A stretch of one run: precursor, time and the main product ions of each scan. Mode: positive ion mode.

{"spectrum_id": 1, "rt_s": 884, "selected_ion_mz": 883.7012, "ms2": [[193.0542, 1], [200.9537, 2], [226.9543, 1], [520.3809, 1], [521.3844, 1], [771.6697, 3], [772.6765, 2], [783.6867, 2], [881.7047, 42], [883.7019, 100]]}

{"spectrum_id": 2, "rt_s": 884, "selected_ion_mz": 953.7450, "ms2": [[200.9550, 2], [226.9506, 1], [277.1471, 1], [297.2988, 3], [381.3886, 2], [446.3387, 1], [529.4286, 1], [950.8194, 2], [951.8282, 1], [953.7453, 100]]}

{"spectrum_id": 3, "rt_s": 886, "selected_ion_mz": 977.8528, "ms2": [[200.9538, 4], [226.9518, 4], [937.8594, 3], [938.8636, 5], [939.8667, 3], [973.7329, 2], [974.7206, 2], [977.8539, 100]]}

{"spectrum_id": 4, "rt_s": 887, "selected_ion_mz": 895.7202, "ms2": [[200.9514, 7], [226.9519, 4], [783.6884, 11], [784.6906, 16], [785.6924, 12], [786.6957, 9], [788.6198, 4], [895.7207, 100]]}

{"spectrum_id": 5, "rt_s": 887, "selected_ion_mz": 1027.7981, "ms2": [[158.9668, 5], [200.9520, 6], [311.3127, 4], [615.4965, 5], [1023.8777, 5], [1025.8036, 54], [1027.8011, 100]]}

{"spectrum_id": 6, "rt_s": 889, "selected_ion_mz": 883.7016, "ms2": [[158.9668, 1], [183.0136, 1], [200.9542, 1], [478.8782, 1], [771.6714, 2], [772.6733, 2], [773.6649, 1], [783.6854, 2], [881.7043, 39], [883.7013, 100]]}

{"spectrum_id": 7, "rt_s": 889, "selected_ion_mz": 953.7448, "ms2": [[179.0031, 2], [180.0011, 2], [200.9534, 2], [226.9525, 2], [297.2959, 3], [311.3123, 3], [529.4294, 2], [530.4292, 2], [949.8314, 2], [953.7446, 100]]}

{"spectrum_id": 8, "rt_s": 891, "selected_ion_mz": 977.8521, "ms2": [[179.0022, 2], [200.9520, 3], [226.9526, 3], [504.8750, 2], [572.8734, 1], [937.8644, 2], [938.8640, 3], [939.8669, 3], [975.8377, 1], [977.8546, 100]]}

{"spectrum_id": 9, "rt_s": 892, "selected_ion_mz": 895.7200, "ms2": [[158.9670, 8], [200.9531, 6], [226.9527, 6], [783.6872, 13], [784.6907, 19], [785.6910, 12], [786.6902, 9], [895.7218, 100]]}

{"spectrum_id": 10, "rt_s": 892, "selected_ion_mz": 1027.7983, "ms2": [[158.9663, 4], [200.9517, 9], [226.9513, 6], [297.2964, 5], [615.5045, 4], [783.6868, 5], [1025.8002, 54], [1027.7986, 100]]}

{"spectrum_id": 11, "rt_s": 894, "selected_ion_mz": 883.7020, "ms2": [[179.0037, 1], [200.9539, 1], [226.9514, 2], [520.3880, 1], [771.6710, 3], [772.6675, 1], [783.6859, 2], [881.7053, 39], [882.0133, 1], [883.7016, 100]]}

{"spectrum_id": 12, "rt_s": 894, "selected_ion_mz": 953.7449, "ms2": [[179.0033, 2], [277.1465, 2], [297.2985, 2], [298.3015, 1], [311.3126, 1], [445.3350, 2], [529.4261, 2], [530.4341, 2], [698.6177, 1], [953.7457, 100]]}

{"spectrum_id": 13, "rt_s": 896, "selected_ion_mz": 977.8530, "ms2": [[158.9672, 3], [226.9532, 2], [937.8634, 3], [938.8599, 4], [973.7115, 2], [974.7180, 2], [977.8527, 100]]}

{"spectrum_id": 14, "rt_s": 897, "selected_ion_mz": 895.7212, "ms2": [[200.9516, 7], [226.9523, 6], [783.6890, 10], [784.6890, 20], [785.6931, 17], [786.6956, 4], [895.7214, 100]]}

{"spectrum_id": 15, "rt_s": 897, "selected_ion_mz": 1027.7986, "ms2": [[158.9662, 6], [200.9513, 7], [226.9529, 4], [297.2959, 4], [501.3612, 3], [615.4966, 4], [1023.8583, 5], [1025.8030, 47], [1027.7993, 100]]}

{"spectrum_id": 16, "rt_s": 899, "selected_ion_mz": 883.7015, "ms2": [[200.9530, 3], [226.9510, 1], [519.3860, 1], [520.3843, 1], [771.6701, 1], [772.6718, 2], [783.6887, 1], [791.6791, 1], [881.7049, 45], [883.7009, 100]]}

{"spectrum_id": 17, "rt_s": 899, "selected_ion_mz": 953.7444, "ms2": [[179.0008, 4], [193.0550, 1], [263.0958, 2], [297.2965, 3], [311.3148, 2], [312.3175, 1], [371.3155, 1], [529.4278, 2], [547.4360, 1], [953.7452, 100]]}

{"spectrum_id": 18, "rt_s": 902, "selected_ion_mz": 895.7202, "ms2": [[200.9519, 7], [226.9521, 9], [352.9173, 4], [420.9033, 4], [783.6879, 11], [784.6904, 25], [785.6927, 12], [786.7008, 5], [788.6368, 4], [895.7215, 100]]}

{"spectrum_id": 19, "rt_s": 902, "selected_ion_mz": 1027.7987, "ms2": [[158.9663, 4], [602.4906, 5], [603.4829, 6], [615.5016, 4], [1025.8025, 68], [1025.9412, 6], [1027.7999, 100]]}

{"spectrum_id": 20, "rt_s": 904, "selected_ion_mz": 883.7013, "ms2": [[158.9660, 1], [226.9530, 2], [410.8958, 1], [519.3851, 1], [520.3867, 2], [772.6718, 1], [773.6664, 1], [783.6888, 2], [881.7057, 43], [883.7025, 100]]}

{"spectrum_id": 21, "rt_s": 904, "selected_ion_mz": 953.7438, "ms2": [[179.0035, 2], [193.0541, 2], [200.9525, 2], [226.9517, 2], [297.2989, 3], [311.3137, 2], [529.4294, 2], [530.4272, 2], [950.8201, 2], [953.7439, 100]]}

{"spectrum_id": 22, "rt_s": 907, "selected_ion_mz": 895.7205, "ms2": [[200.9532, 8], [783.6880, 15], [784.6879, 22], [785.6888, 10], [786.6833, 4], [787.6367, 4], [787.6854, 3], [895.7219, 100]]}

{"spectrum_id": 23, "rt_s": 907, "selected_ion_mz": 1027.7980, "ms2": [[158.9653, 4], [200.9521, 7], [226.9509, 13], [249.0794, 4], [381.3913, 4], [615.5034, 6], [1022.8602, 4], [1023.8641, 4], [1025.7996, 63], [1027.7986, 100]]}

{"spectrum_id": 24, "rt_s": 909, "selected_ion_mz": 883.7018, "ms2": [[179.0024, 1], [183.0134, 1], [200.9533, 1], [226.9511, 1], [446.3354, 1], [771.6671, 2], [772.6766, 2], [783.6903, 2], [881.7044, 45], [883.7012, 100]]}

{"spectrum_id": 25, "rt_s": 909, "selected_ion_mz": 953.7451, "ms2": [[200.9529, 2], [226.9521, 1], [277.1457, 1], [297.2969, 3], [311.3127, 2], [315.3047, 1], [445.3347, 2], [529.4265, 2], [530.4328, 1], [953.7449, 100]]}

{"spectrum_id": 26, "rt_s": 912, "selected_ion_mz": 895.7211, "ms2": [[200.9531, 5], [783.6903, 9], [784.6926, 13], [785.6905, 11], [786.6929, 4], [895.7202, 100]]}

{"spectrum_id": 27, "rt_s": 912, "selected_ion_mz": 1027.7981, "ms2": [[200.9527, 7], [226.9534, 4], [249.0774, 4], [297.2966, 4], [311.3116, 4], [1022.8580, 4], [1023.8643, 5], [1025.8024, 48], [1027.7991, 100]]}

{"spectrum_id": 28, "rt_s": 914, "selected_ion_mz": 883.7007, "ms2": [[200.9541, 3], [226.9503, 1], [410.8946, 2], [771.6677, 1], [783.6879, 3], [881.7056, 41], [882.0834, 2], [883.7015, 100]]}

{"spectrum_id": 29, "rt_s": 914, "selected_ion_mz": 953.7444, "ms2": [[158.9651, 2], [179.0034, 2], [193.0545, 2], [226.9527, 2], [297.2982, 3], [298.2999, 2], [311.3120, 3], [529.4270, 2], [530.4334, 2], [953.7460, 100]]}

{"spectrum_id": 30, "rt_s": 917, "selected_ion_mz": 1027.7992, "ms2": [[249.0807, 4], [603.4965, 4], [783.6849, 5], [1022.8643, 3], [1025.8031, 50], [1027.7994, 100]]}

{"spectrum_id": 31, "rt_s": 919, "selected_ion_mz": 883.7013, "ms2": [[200.9520, 1], [226.9512, 3], [267.1083, 1], [478.8789, 1], [520.3878, 1], [771.6689, 3], [772.6700, 2], [783.6937, 2], [881.7047, 41], [883.7012, 100]]}

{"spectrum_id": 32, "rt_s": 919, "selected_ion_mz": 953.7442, "ms2": [[179.0012, 1], [200.9531, 2], [226.9522, 1], [297.2981, 3], [298.2994, 1], [311.3143, 1], [431.2790, 1], [529.4288, 2], [698.6157, 1], [953.7440, 100]]}

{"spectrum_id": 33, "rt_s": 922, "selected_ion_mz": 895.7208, "ms2": [[226.9525, 4], [352.9157, 4], [783.6909, 14], [784.6901, 22], [785.6896, 16], [787.6894, 6], [895.7216, 100]]}

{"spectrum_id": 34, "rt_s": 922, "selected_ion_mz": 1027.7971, "ms2": [[158.9645, 6], [200.9531, 6], [226.9511, 13], [783.6920, 5], [1023.8667, 4], [1025.8025, 51], [1027.7992, 100]]}

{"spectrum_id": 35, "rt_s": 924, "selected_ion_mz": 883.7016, "ms2": [[183.0136, 1], [200.9527, 2], [530.4315, 1], [771.6687, 1], [772.6779, 2], [773.6768, 1], [783.6886, 2], [881.7057, 41], [881.8072, 1], [883.7017, 100]]}

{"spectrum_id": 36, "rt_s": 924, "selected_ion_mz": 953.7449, "ms2": [[179.0024, 2], [200.9543, 2], [297.2962, 4], [298.2993, 2], [311.3138, 2], [445.3328, 2], [529.4276, 2], [530.4272, 2], [949.8149, 2], [953.7446, 100]]}

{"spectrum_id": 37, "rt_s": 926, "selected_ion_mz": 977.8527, "ms2": [[158.9668, 3], [178.9998, 3], [200.9532, 3], [226.9522, 5], [937.8668, 5], [938.8622, 4], [939.8596, 3], [940.8553, 2], [975.8388, 2], [977.8535, 100]]}

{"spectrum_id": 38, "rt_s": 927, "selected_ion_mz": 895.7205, "ms2": [[158.9641, 5], [200.9525, 7], [420.9039, 5], [783.6882, 16], [784.6918, 18], [785.6924, 14], [786.6983, 4], [895.7189, 100]]}

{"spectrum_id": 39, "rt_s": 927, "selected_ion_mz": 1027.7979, "ms2": [[158.9647, 5], [226.9508, 4], [249.0788, 5], [298.2968, 4], [311.3164, 4], [589.3936, 5], [615.5031, 5], [1022.8697, 4], [1025.8029, 61], [1027.7997, 100]]}

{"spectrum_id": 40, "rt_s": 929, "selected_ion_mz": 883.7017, "ms2": [[200.9539, 1], [226.9518, 1], [519.3912, 2], [530.4343, 1], [771.6769, 1], [772.6714, 2], [773.6741, 1], [783.6964, 2], [881.7040, 39], [883.7012, 100]]}

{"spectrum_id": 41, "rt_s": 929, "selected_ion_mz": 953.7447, "ms2": [[179.0019, 2], [193.0169, 2], [193.0540, 3], [200.9535, 2], [297.2976, 4], [298.2979, 2], [311.3134, 2], [529.4271, 3], [530.4293, 2], [953.7443, 100]]}

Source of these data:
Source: Streptomyces
MS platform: Bruker maXis ESI Quadrupole TOF
Preparation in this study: Strains grown on YPM agar up to 14 days; agar cores extracted with MeOH, SPE (Evolute ABN), C18 UPLC with water/MeOH 0.1% formic acid gradient, Bruker maXis Q-TOF positive ESI, m/z 150-1550.
Sample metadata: medium: YPM agar; material: agar culture extract; extract: methanol, solid phase extraction
